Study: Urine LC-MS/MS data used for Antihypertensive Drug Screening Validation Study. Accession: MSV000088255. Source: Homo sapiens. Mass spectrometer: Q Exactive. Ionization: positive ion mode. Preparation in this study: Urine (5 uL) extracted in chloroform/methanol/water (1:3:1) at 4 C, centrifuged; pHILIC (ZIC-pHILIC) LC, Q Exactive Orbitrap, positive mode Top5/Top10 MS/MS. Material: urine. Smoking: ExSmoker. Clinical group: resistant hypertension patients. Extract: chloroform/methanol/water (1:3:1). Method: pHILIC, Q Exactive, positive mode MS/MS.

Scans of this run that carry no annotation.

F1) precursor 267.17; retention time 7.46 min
```text
85.0286 <45>
86.0316 <16>
98.9840 <100>
105.0334 <4>
106.0370 <4>
116.9948 <5>
189.8823 <3>
208.0678 <7>
267.1711 <2>
```

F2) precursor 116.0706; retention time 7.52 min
```text
55.0183 <44>
55.0547 <15>
57.0336 <12>
70.0654 <30>
71.0492 <33>
72.0810 <30>
73.0845 <5>
98.0601 <44>
99.0447 <10>
116.0709 <100>
```

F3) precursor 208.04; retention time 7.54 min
```text
53.0389 <5>
94.0649 <5>
103.0546 <9>
121.0104 <77>
133.0524 <20>
149.0059 <68>
165.0246 <5>
166.0322 <100>
190.0860 <6>
208.0420 <66>
```

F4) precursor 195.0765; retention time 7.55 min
```text
65.0388 <17>
92.0497 <33>
120.0440 <100>
195.0766 <2>
```

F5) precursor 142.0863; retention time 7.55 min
```text
56.0499 <7>
68.0497 <94>
86.0597 <24>
96.0809 <69>
100.0754 <13>
114.0553 <3>
124.0762 <2>
142.0865 <100>
```

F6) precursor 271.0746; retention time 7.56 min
```text
96.0443 <36>
100.0754 <10>
108.0442 <6>
112.0215 <9>
140.0162 <100>
150.0549 <14>
166.0324 <16>
169.1325 <6>
182.0268 <29>
208.0413 <14>
```

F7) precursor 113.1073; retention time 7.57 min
```text
53.0389 <5>
56.0498 <3>
58.0655 <12>
70.0650 <100>
72.0804 <7>
81.0571 <6>
95.0601 <27>
96.0809 <54>
113.1068 <37>
```

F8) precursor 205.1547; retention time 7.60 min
```text
86.0604 <100>
87.0441 <7>
100.0754 <40>
142.0865 <9>
160.0967 <30>
```

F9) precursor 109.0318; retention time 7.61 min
```text
62.9901 <100>
65.0060 <54>
91.0206 <4>
109.0321 <38>
```

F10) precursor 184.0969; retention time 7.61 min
```text
55.0183 <34>
72.0810 <67>
79.0179 <40>
96.0808 <91>
97.0647 <71>
113.1067 <48>
124.0760 <100>
125.0240 <50>
142.0865 <78>
184.0949 <42>
```

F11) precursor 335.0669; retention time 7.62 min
```text
152.0318 <18>
204.0083 <9>
206.0244 <23>
238.7979 <1>
247.0528 <13>
248.0351 <11>
293.0551 <14>
317.0568 <1>
323.1016 <1>
335.0689 <100>
```

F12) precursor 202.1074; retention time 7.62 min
```text
55.0183 <25>
69.0336 <7>
96.0808 <44>
97.0648 <77>
124.0761 <80>
125.0599 <24>
142.0864 <100>
143.0701 <11>
156.1017 <28>
184.0966 <18>
```

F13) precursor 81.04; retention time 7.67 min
```text
53.0389 <2>
53.9978 <32>
54.0343 <100>
```

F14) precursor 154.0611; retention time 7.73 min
```text
52.0185 <2>
68.0131 <56>
69.0450 <7>
95.0241 <65>
95.0603 <12>
110.0707 <3>
112.0501 <52>
136.0500 <46>
154.0613 <100>
```

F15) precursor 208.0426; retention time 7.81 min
```text
61.0108 <5>
121.0105 <64>
122.0600 <6>
124.0500 <8>
133.0522 <13>
138.0371 <7>
149.0058 <56>
166.0324 <100>
167.0560 <29>
208.0418 <71>
```

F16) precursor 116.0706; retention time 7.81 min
```text
55.0180 <27>
55.0544 <31>
56.0577 <8>
70.0651 <29>
71.0492 <6>
72.0447 <19>
72.0806 <70>
73.0841 <19>
98.0602 <100>
116.0711 <83>
```

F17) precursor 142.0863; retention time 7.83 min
```text
56.0500 <6>
68.0498 <87>
82.0653 <3>
96.0810 <68>
100.0755 <11>
114.0554 <5>
142.0866 <100>
```

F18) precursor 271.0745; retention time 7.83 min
```text
96.0444 <38>
108.0444 <5>
112.0219 <10>
121.0106 <5>
133.0524 <3>
140.0163 <100>
149.0058 <7>
166.0324 <16>
182.0269 <30>
208.0416 <14>
```

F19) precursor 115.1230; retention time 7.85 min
```text
55.0544 <36>
56.0497 <2>
57.0574 <8>
72.0811 <100>
74.0964 <18>
98.0961 <5>
115.1234 <5>
```

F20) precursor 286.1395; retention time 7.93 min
```text
68.0498 <6>
83.0607 <3>
85.0285 <6>
95.0601 <100>
112.0510 <10>
112.0870 <21>
136.0874 <8>
154.0623 <4>
154.0973 <98>
286.1372 <8>
```

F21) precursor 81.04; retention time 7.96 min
```text
53.0389 <3>
53.9977 <43>
54.0343 <100>
```

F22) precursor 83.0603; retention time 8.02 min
```text
50.0221 <19>
60.0809 <21>
74.0964 <100>
81.0502 <23>
83.0607 <29>
```

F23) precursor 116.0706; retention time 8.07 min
```text
54.0342 <2>
55.0183 <35>
55.0544 <24>
69.0335 <10>
70.0650 <22>
72.0446 <18>
72.0804 <6>
98.0602 <100>
116.0711 <84>
```

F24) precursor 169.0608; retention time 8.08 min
```text
54.0343 <6>
81.0449 <6>
84.0445 <5>
95.0601 <21>
96.0684 <16>
97.0758 <31>
123.0548 <100>
125.0706 <31>
152.0337 <6>
169.0601 <25>
```

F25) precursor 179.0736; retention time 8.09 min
```text
53.0389 <7>
65.0058 <25>
67.0544 <10>
69.0699 <20>
79.0539 <100>
97.0648 <89>
133.0859 <5>
138.0540 <5>
161.0638 <12>
179.0748 <76>
```

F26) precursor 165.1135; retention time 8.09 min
```text
55.0547 <5>
59.0494 <17>
66.0340 <47>
83.0492 <13>
83.0607 <18>
107.0605 <100>
124.0867 <65>
147.0481 <6>
148.0868 <72>
165.1131 <34>
```

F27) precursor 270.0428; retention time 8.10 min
```text
80.0494 <8>
96.0444 <45>
108.0444 <9>
109.0526 <17>
110.0597 <16>
112.0218 <13>
140.0163 <100>
154.0325 <17>
182.0269 <62>
270.0433 <9>
```

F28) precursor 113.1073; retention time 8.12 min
```text
53.0389 <6>
58.0655 <13>
70.0650 <100>
72.0810 <8>
79.0545 <5>
81.0572 <5>
95.0600 <16>
96.0639 <7>
96.0808 <56>
113.1069 <31>
```

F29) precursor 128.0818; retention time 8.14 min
```text
57.0452 <33>
82.0653 <18>
86.0598 <26>
128.0823 <100>
```

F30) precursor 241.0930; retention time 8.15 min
```text
55.0293 <5>
57.0338 <7>
58.0656 <7>
67.0181 <26>
84.0809 <4>
97.0285 <5>
110.0346 <25>
127.0614 <11>
128.0452 <100>
136.0514 <4>
```

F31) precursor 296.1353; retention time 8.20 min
```text
60.0809 <3>
67.0179 <2>
85.0287 <32>
107.0489 <9>
110.0345 <5>
119.0350 <3>
137.0457 <100>
237.0747 <3>
251.0787 <3>
```

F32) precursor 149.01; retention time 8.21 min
```text
62.9294 <48>
73.0649 <4>
107.9867 <4>
121.9654 <11>
125.9978 <100>
134.0007 <3>
```

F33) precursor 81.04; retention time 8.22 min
```text
53.9978 <33>
54.0343 <100>
```

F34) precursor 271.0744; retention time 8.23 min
```text
88.0393 <21>
96.0443 <57>
109.0524 <26>
130.0500 <17>
133.0521 <18>
140.0161 <100>
142.0318 <21>
162.0216 <68>
166.0322 <41>
194.0263 <15>
```

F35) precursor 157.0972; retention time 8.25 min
```text
55.0184 <20>
70.0650 <24>
81.0447 <14>
83.0601 <5>
96.0811 <5>
98.0602 <27>
113.1070 <21>
116.0710 <100>
139.0874 <11>
157.0979 <10>
```

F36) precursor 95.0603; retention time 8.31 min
```text
53.9977 <94>
54.0342 <77>
68.0496 <24>
95.0600 <100>
```

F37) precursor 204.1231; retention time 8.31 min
```text
79.0544 <27>
81.0696 <49>
108.0804 <41>
109.0643 <87>
126.0914 <100>
144.1029 <10>
150.0913 <17>
168.1027 <65>
186.0765 <19>
186.1119 <43>
```

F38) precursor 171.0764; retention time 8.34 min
```text
81.0448 <10>
86.0598 <10>
95.0601 <21>
96.0685 <72>
97.0758 <22>
121.9669 <4>
125.0706 <67>
125.1074 <5>
128.0823 <5>
171.0774 <100>
```

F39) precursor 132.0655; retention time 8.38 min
```text
50.9737 <4>
52.9504 <5>
55.0183 <13>
70.0649 <24>
72.0446 <100>
87.9602 <5>
88.0753 <38>
90.0549 <56>
114.0551 <52>
114.0911 <35>
```

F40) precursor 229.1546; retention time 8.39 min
```text
58.0653 <11>
60.0811 <6>
68.0497 <2>
70.0651 <62>
96.0810 <6>
114.0555 <5>
114.0912 <3>
124.0763 <2>
142.0867 <29>
229.1534 <100>
```

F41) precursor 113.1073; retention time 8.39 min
```text
53.0389 <3>
56.0498 <6>
58.0656 <10>
70.0651 <100>
72.0810 <3>
79.0538 <2>
81.0572 <6>
95.0601 <7>
96.0810 <49>
113.1070 <31>
```

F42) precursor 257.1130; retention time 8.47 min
```text
53.0391 <13>
80.0493 <24>
82.0654 <17>
108.0444 <72>
109.0526 <5>
125.0707 <32>
149.0234 <9>
212.0959 <18>
240.0877 <32>
257.1136 <100>
```

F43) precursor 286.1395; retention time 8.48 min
```text
68.0497 <7>
85.0286 <11>
95.0602 <88>
110.0598 <24>
112.0869 <18>
131.0861 <3>
136.0874 <11>
154.0975 <100>
177.0579 <3>
286.1384 <8>
```

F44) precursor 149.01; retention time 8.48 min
```text
59.0494 <3>
62.9294 <49>
64.9274 <3>
68.0342 <3>
73.0644 <4>
107.9868 <4>
121.9668 <11>
123.9819 <3>
125.9977 <100>
149.0123 <24>
```

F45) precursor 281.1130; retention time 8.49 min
```text
56.0498 <7>
79.0545 <7>
83.0608 <8>
84.0445 <92>
107.0489 <72>
129.0654 <11>
130.0502 <100>
147.0769 <11>
152.0713 <12>
240.0246 <9>
```

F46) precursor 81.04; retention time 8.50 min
```text
53.0389 <2>
53.9978 <44>
54.0343 <100>
```

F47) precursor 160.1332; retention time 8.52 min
```text
55.0547 <4>
58.0656 <31>
59.0494 <5>
59.0731 <15>
60.0811 <36>
72.0804 <5>
86.0598 <23>
100.0757 <44>
142.0866 <9>
160.1334 <100>
```

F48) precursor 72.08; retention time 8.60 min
```text
55.0547 <16>
57.0578 <10>
72.0810 <100>
```

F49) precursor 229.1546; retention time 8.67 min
```text
58.0652 <8>
60.0811 <5>
68.0496 <2>
70.0651 <58>
96.0809 <7>
114.0554 <3>
114.0911 <3>
124.0762 <2>
142.0866 <27>
229.1532 <100>
```

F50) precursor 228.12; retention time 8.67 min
```text
86.0710 <4>
87.0749 <2>
114.0657 <100>
115.0624 <14>
115.0695 <80>
```

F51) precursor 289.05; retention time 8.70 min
```text
62.9294 <43>
112.0498 <6>
114.0654 <10>
122.9618 <19>
123.9819 <8>
136.9772 <2>
175.9878 <2>
193.9983 <100>
217.0141 <11>
289.0477 <55>
```

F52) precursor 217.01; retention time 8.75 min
```text
62.9295 <46>
72.0806 <7>
112.0500 <3>
121.9654 <2>
122.9616 <13>
123.9819 <6>
151.9769 <3>
175.9878 <3>
193.9982 <100>
217.0138 <16>
```

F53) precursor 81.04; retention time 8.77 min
```text
53.9978 <37>
54.0343 <100>
```

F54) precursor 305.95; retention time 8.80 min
```text
62.9294 <53>
113.0601 <9>
122.9615 <13>
123.9818 <3>
175.9878 <3>
187.8831 <37>
193.9981 <99>
217.0132 <14>
282.9330 <100>
305.9472 <15>
```

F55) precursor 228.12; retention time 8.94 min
```text
86.0710 <4>
114.0657 <100>
115.0624 <14>
115.0694 <73>
```

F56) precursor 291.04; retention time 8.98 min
```text
64.9275 <47>
112.0509 <5>
124.9593 <17>
125.9801 <8>
154.0470 <5>
168.0018 <3>
177.9865 <4>
195.9970 <100>
219.0130 <14>
291.0436 <65>
```

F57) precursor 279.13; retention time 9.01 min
```text
107.0237 <3>
114.0657 <100>
115.0695 <4>
124.0500 <10>
142.0608 <4>
149.0451 <3>
166.0730 <95>
167.0558 <22>
227.1235 <4>
229.1534 <8>
```

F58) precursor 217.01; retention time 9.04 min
```text
62.9295 <44>
72.0804 <2>
112.0511 <4>
121.9655 <3>
122.9616 <12>
123.9822 <7>
166.0041 <3>
175.9866 <4>
193.9983 <100>
217.0139 <17>
```

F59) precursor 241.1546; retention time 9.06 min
```text
58.0652 <32>
70.0651 <6>
84.0804 <14>
98.0960 <2>
100.1124 <1>
128.1073 <3>
144.1012 <1>
168.1010 <1>
196.0961 <5>
241.1532 <100>
```

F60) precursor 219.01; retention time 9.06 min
```text
64.9274 <48>
84.0444 <5>
112.0510 <5>
124.9591 <14>
125.9801 <7>
195.9969 <100>
219.0134 <17>
```

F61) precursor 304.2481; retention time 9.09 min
```text
53.0027 <3>
55.0547 <16>
69.0700 <74>
83.0851 <5>
85.0286 <9>
111.1164 <100>
127.0394 <16>
128.0427 <17>
199.1689 <14>
```

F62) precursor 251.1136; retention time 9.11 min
```text
78.0339 <3>
94.0651 <11>
96.0444 <23>
124.0396 <3>
138.0556 <100>
```

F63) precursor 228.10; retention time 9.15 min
```text
86.0710 <4>
110.0717 <7>
114.0657 <100>
115.0624 <15>
115.0694 <78>
156.0778 <2>
182.0923 <2>
```

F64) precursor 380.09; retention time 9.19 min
```text
114.0657 <14>
204.0636 <100>
380.0935 <14>
```

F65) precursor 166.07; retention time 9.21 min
```text
53.0391 <3>
79.0537 <4>
91.0545 <4>
93.0700 <5>
103.0545 <36>
120.0802 <100>
124.0500 <3>
128.0450 <3>
149.0452 <5>
166.0730 <35>
```

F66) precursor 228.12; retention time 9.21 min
```text
83.0599 <2>
86.0712 <4>
110.0717 <8>
114.0657 <100>
115.0624 <13>
115.0694 <78>
156.0773 <3>
```

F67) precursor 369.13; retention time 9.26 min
```text
103.0544 <10>
130.0655 <100>
176.0717 <57>
```

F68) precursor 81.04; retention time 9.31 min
```text
53.9978 <36>
54.0343 <100>
66.9841 <3>
```

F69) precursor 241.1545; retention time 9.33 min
```text
58.0653 <31>
70.0651 <6>
84.0804 <13>
98.0961 <2>
121.0281 <2>
128.1070 <3>
144.1013 <1>
168.1011 <2>
196.0965 <4>
241.1533 <100>
```

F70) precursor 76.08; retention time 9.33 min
```text
58.0655 <100>
59.0730 <60>
```

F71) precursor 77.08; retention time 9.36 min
```text
59.0688 <100>
60.0704 <8>
60.0766 <65>
77.0788 <31>
```

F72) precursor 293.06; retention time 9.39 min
```text
53.9973 <2>
76.0671 <2>
174.0967 <2>
204.0084 <38>
248.0345 <100>
```

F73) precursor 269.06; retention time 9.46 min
```text
96.0442 <8>
100.0215 <11>
127.0327 <15>
135.0558 <9>
140.0159 <16>
148.0628 <13>
155.0268 <60>
181.0429 <81>
223.0528 <8>
227.0483 <100>
```

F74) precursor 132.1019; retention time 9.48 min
```text
58.0656 <60>
59.0731 <34>
86.0961 <8>
132.1025 <100>
```

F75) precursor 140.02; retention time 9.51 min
```text
68.0493 <5>
96.0443 <100>
112.0217 <4>
140.0164 <17>
```

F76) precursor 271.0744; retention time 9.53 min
```text
96.0443 <34>
112.0217 <9>
121.0103 <4>
140.0161 <100>
149.0055 <4>
166.0323 <12>
182.0267 <42>
208.0415 <17>
225.0692 <4>
254.0486 <3>
```

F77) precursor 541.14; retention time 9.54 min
```text
96.0443 <32>
112.0216 <8>
140.0161 <100>
149.0055 <6>
166.0318 <12>
182.0267 <32>
208.0414 <13>
225.0688 <9>
254.0477 <12>
271.0733 <33>
```

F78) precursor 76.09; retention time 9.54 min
```text
58.0654 <100>
59.0734 <59>
```

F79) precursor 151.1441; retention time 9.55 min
```text
58.0655 <28>
59.0731 <25>
76.0759 <100>
```

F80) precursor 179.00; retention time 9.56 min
```text
58.0651 <14>
90.9160 <26>
100.9365 <5>
102.9527 <17>
104.9681 <63>
119.9916 <100>
122.9785 <23>
136.9939 <11>
156.0076 <26>
160.9939 <12>
```

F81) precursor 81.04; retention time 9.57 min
```text
53.9978 <38>
54.0343 <100>
70.9646 <4>
```

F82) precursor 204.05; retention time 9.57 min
```text
57.0337 <4>
60.0810 <10>
84.0807 <2>
85.0285 <100>
144.1011 <3>
145.0492 <11>
```

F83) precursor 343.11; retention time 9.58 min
```text
53.0390 <2>
104.0491 <20>
132.0449 <100>
150.0549 <13>
```

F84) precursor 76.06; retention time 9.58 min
```text
58.0655 <100>
59.0730 <57>
```

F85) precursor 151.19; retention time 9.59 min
```text
58.0655 <27>
59.0731 <24>
76.0759 <100>
```

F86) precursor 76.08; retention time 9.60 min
```text
58.0655 <100>
59.0730 <63>
```

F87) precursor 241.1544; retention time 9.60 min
```text
58.0652 <34>
70.0650 <6>
84.0810 <15>
98.0960 <2>
128.1069 <3>
144.1012 <1>
168.1010 <2>
196.0963 <5>
241.1532 <100>
```

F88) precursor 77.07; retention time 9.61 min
```text
59.0688 <100>
60.0766 <66>
```

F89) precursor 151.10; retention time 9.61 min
```text
58.0655 <29>
59.0731 <25>
76.0759 <100>
```

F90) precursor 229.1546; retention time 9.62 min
```text
58.0653 <9>
60.0811 <6>
68.0496 <2>
70.0651 <64>
96.0811 <8>
114.0550 <4>
114.0911 <3>
124.0762 <2>
142.0866 <29>
229.1533 <100>
```

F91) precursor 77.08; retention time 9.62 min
```text
59.0689 <100>
60.0767 <64>
77.0789 <31>
```

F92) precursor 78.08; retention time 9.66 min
```text
58.0653 <100>
59.0733 <63>
60.0659 <6>
60.0720 <18>
61.0734 <5>
61.0799 <12>
78.0796 <31>
```

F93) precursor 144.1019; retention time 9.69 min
```text
58.0652 <17>
70.0650 <7>
76.0754 <51>
77.0788 <2>
84.0811 <10>
98.0961 <33>
118.0860 <3>
120.0652 <2>
130.0502 <3>
144.1013 <100>
```

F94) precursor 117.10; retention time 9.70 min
```text
58.0655 <89>
59.0730 <51>
76.0759 <100>
```

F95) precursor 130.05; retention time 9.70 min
```text
82.0652 <3>
84.0444 <13>
84.0809 <100>
```

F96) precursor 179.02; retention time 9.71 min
```text
58.0652 <8>
90.9162 <27>
100.9365 <10>
102.9525 <20>
104.9682 <75>
119.9917 <100>
122.9785 <17>
136.9941 <11>
156.0075 <14>
160.9941 <11>
```

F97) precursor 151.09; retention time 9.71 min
```text
58.0655 <29>
59.0731 <25>
76.0759 <100>
```

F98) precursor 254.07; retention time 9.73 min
```text
90.9160 <5>
102.9524 <3>
104.9680 <23>
119.9916 <32>
122.9784 <3>
136.9939 <3>
140.0162 <5>
160.9939 <3>
179.0041 <100>
```

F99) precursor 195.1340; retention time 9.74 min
```text
58.0655 <37>
59.0731 <28>
76.0759 <100>
```

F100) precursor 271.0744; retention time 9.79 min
```text
96.0444 <35>
112.0218 <9>
121.0102 <4>
140.0162 <100>
149.0057 <5>
166.0323 <11>
182.0268 <38>
208.0415 <19>
225.0696 <3>
271.0733 <3>
```

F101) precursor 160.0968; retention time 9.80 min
```text
70.0649 <6>
83.0729 <8>
84.0811 <54>
86.0596 <6>
88.0753 <6>
98.0963 <26>
100.0754 <8>
114.0917 <9>
142.0865 <17>
160.0968 <100>
```

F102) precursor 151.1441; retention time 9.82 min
```text
58.0655 <32>
59.0731 <24>
76.0759 <100>
```

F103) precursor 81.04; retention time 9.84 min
```text
53.0389 <6>
53.9977 <34>
54.0343 <100>
66.9057 <3>
```

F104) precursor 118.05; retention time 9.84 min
```text
58.0655 <100>
59.0730 <55>
72.0810 <2>
```

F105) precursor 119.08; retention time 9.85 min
```text
58.0656 <69>
59.0687 <100>
59.0730 <41>
60.0767 <70>
73.0839 <5>
```

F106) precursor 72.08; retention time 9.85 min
```text
55.0547 <23>
56.0498 <1>
57.0578 <11>
72.0810 <100>
```

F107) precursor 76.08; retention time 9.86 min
```text
58.0655 <100>
59.0730 <61>
```

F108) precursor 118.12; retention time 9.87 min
```text
58.0656 <100>
59.0731 <63>
```

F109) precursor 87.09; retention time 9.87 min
```text
53.0389 <9>
58.0655 <8>
70.0650 <100>
87.0920 <12>
```

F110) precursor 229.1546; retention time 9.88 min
```text
58.0652 <9>
60.0811 <5>
68.0497 <2>
70.0651 <63>
96.0811 <6>
114.0555 <4>
114.0912 <2>
124.0763 <2>
142.0867 <26>
229.1534 <100>
```

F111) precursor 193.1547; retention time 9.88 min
```text
58.0652 <19>
59.0495 <3>
59.0732 <12>
74.0965 <19>
76.0755 <6>
118.0860 <100>
120.0653 <6>
```

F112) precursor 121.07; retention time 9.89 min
```text
58.0656 <32>
59.0688 <89>
61.0398 <100>
103.0585 <7>
104.0659 <7>
121.0685 <51>
```

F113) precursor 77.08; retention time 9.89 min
```text
59.0625 <13>
59.0689 <100>
60.0767 <66>
77.0789 <31>
```

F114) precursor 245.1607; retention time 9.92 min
```text
70.0650 <88>
71.0605 <44>
115.0870 <15>
116.0709 <15>
126.0659 <15>
157.0973 <17>
158.0812 <28>
175.1074 <20>
214.1201 <13>
245.1620 <100>
```

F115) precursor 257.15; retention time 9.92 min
```text
74.0964 <16>
114.0886 <4>
140.0679 <100>
212.0955 <18>
257.1477 <5>
```

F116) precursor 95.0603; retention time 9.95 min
```text
53.9977 <100>
54.0342 <61>
68.0496 <5>
95.0600 <41>
```

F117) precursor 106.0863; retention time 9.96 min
```text
58.0652 <100>
88.0755 <8>
89.0835 <11>
106.0857 <54>
```

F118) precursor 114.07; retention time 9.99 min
```text
68.0491 <54>
70.9720 <11>
86.0596 <51>
86.0710 <100>
```
